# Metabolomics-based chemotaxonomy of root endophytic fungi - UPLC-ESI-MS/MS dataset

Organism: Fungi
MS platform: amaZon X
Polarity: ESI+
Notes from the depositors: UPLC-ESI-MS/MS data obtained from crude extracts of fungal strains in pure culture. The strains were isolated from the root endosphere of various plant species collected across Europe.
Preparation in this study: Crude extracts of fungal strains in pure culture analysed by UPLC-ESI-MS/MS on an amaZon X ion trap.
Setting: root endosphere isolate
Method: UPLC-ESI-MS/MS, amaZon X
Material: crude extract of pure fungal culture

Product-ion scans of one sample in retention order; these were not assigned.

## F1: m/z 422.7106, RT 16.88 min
[120.139, 2%], [134.070, 23%], [135.105, 1%], [148.090, 13%], [162.042, 2%], [176.119, 2%], [195.108, 1%], [251.266, 1%], [296.204, 5%], [309.254, 2%], [322.293, 12%], [323.141, 2%], [323.335, 2%], [336.260, 100%], [337.247, 34%], [338.214, 6%], [350.324, 9%], [351.316, 7%], [352.338, 2%], [364.305, 2%], [365.177, 1%], [366.267, 1%], [376.036, 1%], [377.295, 1%], [378.321, 2%], [379.263, 1%], [386.772, 1%]

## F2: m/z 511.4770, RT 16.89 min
[160.995, 17%], [174.959, 15%], [195.046, 23%], [256.323, 29%], [257.147, 14%], [283.158, 94%], [285.168, 20%], [303.120, 70%], [327.164, 37%], [328.245, 15%], [339.088, 22%], [344.022, 14%], [391.214, 42%], [423.091, 24%], [424.141, 15%], [443.178, 17%], [449.187, 14%], [465.138, 29%], [465.505, 18%], [467.226, 100%], [468.310, 39%], [469.209, 14%], [482.523, 15%], [492.390, 22%], [493.309, 35%], [494.369, 20%], [495.233, 64%], [496.205, 22%]

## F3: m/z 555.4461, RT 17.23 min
[235.113, 12%], [259.014, 13%], [261.202, 11%], [316.260, 17%], [327.143, 15%], [352.835, 12%], [371.080, 55%], [408.005, 100%], [409.218, 14%], [423.176, 16%], [424.025, 17%], [449.242, 24%], [466.429, 18%], [467.226, 22%], [493.060, 24%], [494.303, 14%], [495.407, 19%], [509.399, 20%], [511.238, 87%], [512.281, 14%], [536.213, 21%], [536.454, 30%], [537.117, 17%], [537.381, 17%], [537.611, 19%], [538.473, 18%], [539.298, 14%], [553.394, 17%]

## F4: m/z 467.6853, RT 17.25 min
[149.185, 27%], [161.168, 22%], [185.127, 18%], [239.099, 55%], [259.047, 48%], [278.944, 24%], [283.124, 90%], [298.165, 20%], [299.215, 41%], [328.169, 19%], [335.136, 45%], [337.165, 30%], [339.156, 30%], [355.119, 52%], [356.132, 26%], [412.276, 37%], [421.307, 62%], [423.169, 66%], [426.162, 25%], [432.742, 24%], [433.303, 40%], [440.303, 20%], [445.338, 21%], [448.442, 20%], [449.085, 23%], [450.422, 21%], [451.253, 100%], [463.229, 47%]

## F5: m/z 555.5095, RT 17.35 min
[206.960, 11%], [235.024, 14%], [261.010, 17%], [291.147, 18%], [301.246, 11%], [328.084, 19%], [331.336, 11%], [347.059, 16%], [352.918, 14%], [371.051, 32%], [379.107, 19%], [385.130, 19%], [387.332, 11%], [408.012, 95%], [449.283, 14%], [452.501, 20%], [493.225, 46%], [499.178, 15%], [510.334, 15%], [511.252, 100%], [512.274, 13%], [513.137, 33%], [517.871, 15%], [536.481, 68%], [537.206, 69%], [538.085, 11%], [538.476, 54%], [539.339, 27%]

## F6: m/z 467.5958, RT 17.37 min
[191.139, 27%], [239.062, 31%], [259.169, 32%], [283.108, 46%], [299.165, 71%], [311.083, 30%], [323.162, 23%], [327.337, 30%], [337.129, 69%], [339.168, 56%], [354.957, 48%], [355.144, 26%], [384.200, 31%], [391.201, 34%], [405.351, 36%], [412.231, 23%], [412.711, 28%], [420.199, 23%], [421.237, 49%], [423.246, 100%], [426.791, 45%], [427.344, 30%], [432.713, 49%], [440.221, 28%], [449.271, 23%], [451.293, 68%], [452.334, 31%], [463.222, 25%]

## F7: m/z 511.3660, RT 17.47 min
[256.272, 27%], [256.900, 16%], [283.088, 33%], [284.275, 18%], [285.104, 11%], [301.929, 15%], [303.236, 12%], [317.097, 14%], [327.170, 63%], [368.211, 12%], [377.169, 15%], [385.428, 20%], [420.991, 14%], [423.105, 19%], [442.720, 14%], [443.741, 16%], [444.740, 12%], [464.678, 14%], [465.123, 12%], [467.194, 100%], [476.272, 15%], [492.247, 21%], [493.301, 24%], [494.417, 18%], [495.120, 26%], [495.353, 20%], [495.961, 16%], [509.236, 39%]

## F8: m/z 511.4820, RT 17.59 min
[202.053, 12%], [229.879, 12%], [256.321, 24%], [259.210, 15%], [269.995, 12%], [283.257, 74%], [301.363, 13%], [311.275, 25%], [327.171, 56%], [341.924, 12%], [343.050, 18%], [352.240, 11%], [371.128, 18%], [379.189, 15%], [380.139, 13%], [405.162, 20%], [449.268, 23%], [450.427, 15%], [453.181, 17%], [461.062, 13%], [464.992, 11%], [465.294, 14%], [467.247, 100%], [481.208, 19%], [491.042, 15%], [491.351, 15%], [493.344, 55%], [495.322, 44%]

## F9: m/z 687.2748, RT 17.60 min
[268.970, 5%], [269.929, 4%], [355.029, 23%], [356.043, 16%], [356.969, 16%], [358.963, 6%], [359.712, 4%], [359.931, 5%], [360.318, 4%], [360.961, 6%], [361.372, 4%], [361.773, 6%], [375.878, 4%], [429.038, 98%], [430.037, 100%], [431.031, 53%], [432.011, 17%], [433.046, 3%], [537.238, 4%], [599.262, 14%], [600.233, 17%], [643.179, 8%], [643.368, 5%], [644.279, 6%], [669.123, 4%], [683.349, 21%], [684.392, 6%], [685.362, 8%]

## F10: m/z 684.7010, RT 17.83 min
[226.955, 2%], [268.947, 7%], [270.921, 2%], [324.911, 3%], [325.965, 3%], [342.841, 2%], [355.031, 13%], [356.010, 6%], [357.064, 3%], [358.925, 6%], [359.779, 3%], [360.012, 3%], [361.087, 1%], [362.014, 2%], [362.990, 3%], [374.767, 3%], [375.180, 4%], [393.156, 2%], [393.404, 4%], [393.927, 2%], [429.041, 100%], [430.020, 32%], [431.033, 11%], [444.966, 3%], [599.239, 7%], [664.861, 2%], [665.308, 2%], [666.372, 3%]

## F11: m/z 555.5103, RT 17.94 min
[235.171, 13%], [261.210, 13%], [303.008, 12%], [315.212, 22%], [377.188, 17%], [467.110, 20%], [475.866, 14%], [483.197, 18%], [493.279, 12%], [508.390, 16%], [510.682, 15%], [511.233, 100%], [512.238, 26%], [513.021, 13%], [513.254, 30%], [520.789, 22%], [530.000, 13%], [531.615, 17%], [532.710, 15%], [533.142, 14%], [534.412, 15%], [535.879, 13%], [536.504, 71%], [537.417, 58%], [537.855, 16%], [539.089, 25%], [543.049, 36%], [544.387, 12%]

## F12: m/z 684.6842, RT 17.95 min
[240.920, 2%], [268.906, 6%], [270.995, 2%], [284.991, 3%], [295.010, 2%], [325.022, 2%], [342.946, 2%], [355.017, 22%], [356.036, 7%], [357.049, 2%], [358.925, 5%], [359.975, 3%], [360.355, 2%], [360.744, 2%], [362.078, 2%], [362.948, 2%], [364.099, 1%], [371.713, 2%], [374.402, 2%], [374.967, 3%], [375.760, 2%], [393.821, 2%], [429.031, 100%], [430.026, 29%], [431.028, 11%], [599.237, 4%], [665.295, 6%], [666.295, 3%]

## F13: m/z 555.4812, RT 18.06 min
[222.018, 26%], [331.049, 17%], [345.224, 22%], [352.959, 22%], [371.183, 23%], [405.115, 26%], [406.455, 26%], [407.976, 20%], [423.149, 23%], [467.192, 23%], [468.285, 28%], [493.254, 51%], [511.207, 100%], [512.268, 24%], [513.560, 21%], [514.875, 29%], [517.090, 19%], [524.818, 30%], [532.603, 26%], [532.968, 37%], [535.732, 31%], [536.451, 70%], [536.891, 19%], [537.445, 86%], [538.271, 18%], [543.554, 38%], [545.343, 19%], [553.227, 22%]

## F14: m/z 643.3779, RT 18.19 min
[374.120, 31%], [386.273, 100%], [455.341, 56%], [474.327, 35%], [482.460, 90%], [482.938, 38%], [544.670, 40%], [545.346, 34%], [569.492, 43%], [582.864, 31%], [584.148, 70%], [595.654, 30%], [596.029, 57%], [599.151, 46%], [600.247, 33%], [602.032, 50%], [608.417, 34%], [617.667, 36%], [617.998, 39%], [621.430, 51%], [624.358, 66%], [624.538, 41%], [625.025, 46%], [625.384, 38%], [625.700, 60%], [626.106, 61%], [635.471, 43%], [641.763, 36%]

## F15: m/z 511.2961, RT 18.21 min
[243.053, 33%], [271.324, 29%], [302.121, 50%], [327.195, 97%], [371.148, 100%], [430.231, 31%], [433.225, 26%], [449.102, 28%], [452.838, 34%], [464.828, 54%], [466.290, 58%], [469.052, 53%], [470.680, 49%], [476.092, 40%], [479.287, 34%], [486.084, 33%], [486.507, 28%], [488.091, 39%], [489.501, 51%], [490.144, 36%], [490.491, 26%], [491.366, 46%], [492.270, 34%], [493.422, 37%], [494.700, 35%], [495.295, 28%], [497.730, 39%], [501.069, 44%]

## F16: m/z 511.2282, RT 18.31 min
[227.179, 21%], [301.084, 25%], [302.040, 37%], [303.082, 26%], [327.068, 31%], [403.271, 23%], [412.836, 20%], [422.223, 23%], [423.293, 23%], [432.428, 27%], [449.188, 26%], [463.790, 36%], [467.207, 100%], [468.154, 27%], [469.168, 22%], [476.682, 21%], [480.578, 28%], [480.998, 20%], [484.759, 25%], [487.450, 23%], [490.026, 25%], [490.536, 37%], [491.164, 35%], [492.124, 39%], [493.143, 43%], [494.769, 37%], [502.741, 23%], [509.342, 33%]

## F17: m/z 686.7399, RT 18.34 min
[295.037, 3%], [355.033, 41%], [356.009, 8%], [357.151, 6%], [358.948, 10%], [360.947, 3%], [374.990, 5%], [428.296, 5%], [429.040, 100%], [430.006, 54%], [431.073, 24%], [432.050, 9%], [555.287, 4%], [581.203, 3%], [599.223, 12%], [600.240, 7%], [625.179, 5%], [643.240, 12%], [644.914, 3%], [649.477, 4%], [666.619, 7%], [667.184, 6%], [668.062, 3%], [668.637, 7%], [670.934, 5%], [672.866, 3%], [676.054, 7%], [684.445, 3%]

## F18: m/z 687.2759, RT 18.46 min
[355.052, 13%], [355.986, 26%], [360.976, 12%], [361.834, 20%], [429.051, 60%], [430.040, 100%], [430.981, 39%], [431.933, 11%], [445.893, 10%], [467.312, 10%], [511.146, 13%], [512.234, 11%], [537.232, 12%], [555.167, 14%], [581.348, 22%], [586.462, 11%], [600.029, 10%], [625.235, 11%], [641.977, 14%], [643.230, 54%], [644.319, 13%], [660.361, 12%], [668.392, 17%], [669.263, 10%], [669.598, 24%], [671.367, 19%], [677.049, 12%], [685.238, 11%]

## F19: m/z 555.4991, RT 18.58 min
[361.898, 75%], [362.864, 69%], [449.289, 38%], [455.283, 68%], [467.182, 31%], [471.241, 31%], [491.564, 31%], [493.244, 49%], [498.083, 32%], [498.555, 43%], [499.262, 33%], [510.137, 34%], [511.191, 83%], [512.746, 40%], [514.774, 49%], [522.472, 54%], [523.461, 38%], [524.670, 34%], [531.235, 37%], [533.839, 35%], [535.102, 82%], [536.361, 100%], [536.738, 29%], [537.125, 47%], [537.655, 67%], [538.330, 30%], [541.587, 40%], [546.678, 39%]

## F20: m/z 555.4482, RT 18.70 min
[361.757, 30%], [362.852, 46%], [449.297, 21%], [455.092, 25%], [456.159, 25%], [467.209, 23%], [468.029, 18%], [489.866, 21%], [491.289, 48%], [493.126, 24%], [494.189, 22%], [495.430, 24%], [495.815, 23%], [497.209, 21%], [500.897, 19%], [509.688, 30%], [509.998, 18%], [511.212, 100%], [513.348, 31%], [514.502, 53%], [528.385, 24%], [529.827, 46%], [530.523, 20%], [531.072, 22%], [533.321, 21%], [535.735, 24%], [536.269, 37%], [537.211, 40%]

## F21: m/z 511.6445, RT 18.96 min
[270.053, 25%], [318.678, 23%], [405.174, 18%], [423.270, 21%], [435.119, 21%], [449.183, 49%], [464.924, 25%], [466.165, 27%], [466.765, 21%], [467.218, 100%], [470.282, 28%], [483.665, 34%], [487.267, 28%], [488.398, 34%], [489.485, 29%], [491.929, 48%], [493.240, 43%], [493.598, 34%], [493.947, 39%], [494.985, 26%], [495.166, 22%], [504.491, 19%], [505.259, 18%], [505.877, 43%], [506.706, 25%], [507.044, 20%], [508.494, 27%], [509.668, 22%]

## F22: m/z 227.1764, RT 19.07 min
[135.110, 1%], [141.116, 6%], [151.084, 14%], [164.988, 5%], [167.003, 5%], [181.084, 2%], [182.995, 100%], [183.220, 4%], [184.086, 13%], [184.896, 1%], [186.845, 15%], [186.990, 5%], [191.072, 3%], [201.116, 2%], [202.928, 6%], [204.896, 3%], [205.118, 11%], [206.967, 3%], [207.147, 3%], [209.025, 35%], [215.254, 4%]

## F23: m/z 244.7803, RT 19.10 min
[120.089, 100%], [133.114, 4%], [172.884, 17%], [173.082, 12%], [181.116, 3%], [183.178, 10%], [184.084, 6%], [186.231, 62%], [187.150, 16%], [189.116, 12%], [199.081, 5%], [199.928, 5%], [200.990, 6%], [203.772, 7%], [203.962, 16%], [215.099, 16%], [217.116, 78%], [220.178, 10%], [220.928, 9%], [221.866, 12%], [225.865, 4%], [227.082, 18%], [241.740, 4%]

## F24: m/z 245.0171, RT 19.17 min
[115.084, 5%], [120.116, 100%], [125.055, 4%], [144.050, 8%], [144.178, 3%], [149.022, 5%], [152.115, 5%], [161.084, 4%], [171.926, 3%], [172.965, 20%], [175.053, 11%], [179.022, 3%], [181.959, 4%], [189.227, 16%], [199.194, 8%], [201.083, 8%], [214.957, 8%], [215.149, 10%], [217.078, 71%], [221.772, 9%], [222.740, 5%], [224.928, 3%], [225.772, 14%], [226.833, 6%], [226.962, 4%], [231.864, 7%], [232.161, 12%], [243.053, 6%]

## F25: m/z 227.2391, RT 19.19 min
[125.075, 6%], [133.926, 2%], [141.147, 5%], [151.038, 4%], [154.967, 3%], [157.084, 2%], [167.021, 13%], [178.959, 3%], [180.959, 3%], [183.036, 100%], [184.911, 3%], [185.226, 2%], [185.821, 4%], [186.854, 46%], [189.009, 6%], [191.209, 3%], [195.070, 8%], [200.895, 2%], [201.928, 4%], [205.022, 2%], [206.897, 9%], [209.003, 16%], [210.083, 1%], [212.021, 5%], [213.085, 3%], [223.148, 2%], [223.865, 3%], [224.834, 3%]

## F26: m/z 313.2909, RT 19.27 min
[108.935, 54%], [123.146, 38%], [125.116, 35%], [151.144, 42%], [168.866, 23%], [170.897, 26%], [173.116, 37%], [178.178, 41%], [179.178, 66%], [188.117, 24%], [195.178, 23%], [217.209, 27%], [220.118, 27%], [237.255, 45%], [238.991, 57%], [253.015, 63%], [253.927, 26%], [257.259, 100%], [267.960, 26%], [283.959, 38%], [285.771, 49%], [288.180, 35%], [292.740, 36%], [295.073, 47%], [296.124, 34%], [296.854, 44%], [299.153, 31%], [311.272, 30%]

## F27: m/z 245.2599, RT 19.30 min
[103.094, 15%], [112.963, 8%], [120.077, 100%], [131.087, 11%], [144.060, 4%], [150.990, 5%], [152.959, 10%], [157.022, 5%], [172.116, 8%], [172.997, 26%], [183.116, 7%], [186.178, 8%], [187.086, 18%], [200.242, 12%], [202.115, 5%], [202.959, 14%], [203.990, 10%], [204.928, 4%], [215.077, 27%], [217.058, 56%], [218.772, 3%], [221.147, 10%], [221.834, 9%], [223.084, 6%], [225.125, 4%], [225.897, 5%], [228.959, 7%], [229.982, 4%]

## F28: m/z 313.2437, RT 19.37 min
[103.036, 15%], [109.110, 59%], [111.037, 39%], [121.092, 32%], [133.004, 63%], [137.085, 18%], [149.118, 23%], [151.087, 49%], [167.053, 16%], [180.835, 22%], [219.185, 32%], [236.087, 100%], [237.085, 32%], [239.178, 45%], [242.994, 20%], [250.022, 29%], [251.960, 23%], [253.938, 33%], [257.191, 37%], [258.709, 50%], [271.147, 31%], [280.022, 45%], [284.147, 34%], [284.741, 15%], [292.892, 33%], [305.959, 32%], [309.804, 31%], [310.834, 14%]

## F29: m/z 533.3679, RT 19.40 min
[167.085, 26%], [177.055, 42%], [189.046, 73%], [207.042, 25%], [239.047, 37%], [251.110, 30%], [265.116, 26%], [338.835, 29%], [357.147, 28%], [389.240, 38%], [400.053, 29%], [427.001, 50%], [445.169, 55%], [460.147, 26%], [468.771, 31%], [477.919, 32%], [478.123, 29%], [487.868, 32%], [488.429, 28%], [489.273, 94%], [491.242, 27%], [498.303, 31%], [513.280, 51%], [513.717, 100%], [514.443, 42%], [515.273, 39%], [516.366, 41%], [527.647, 38%]
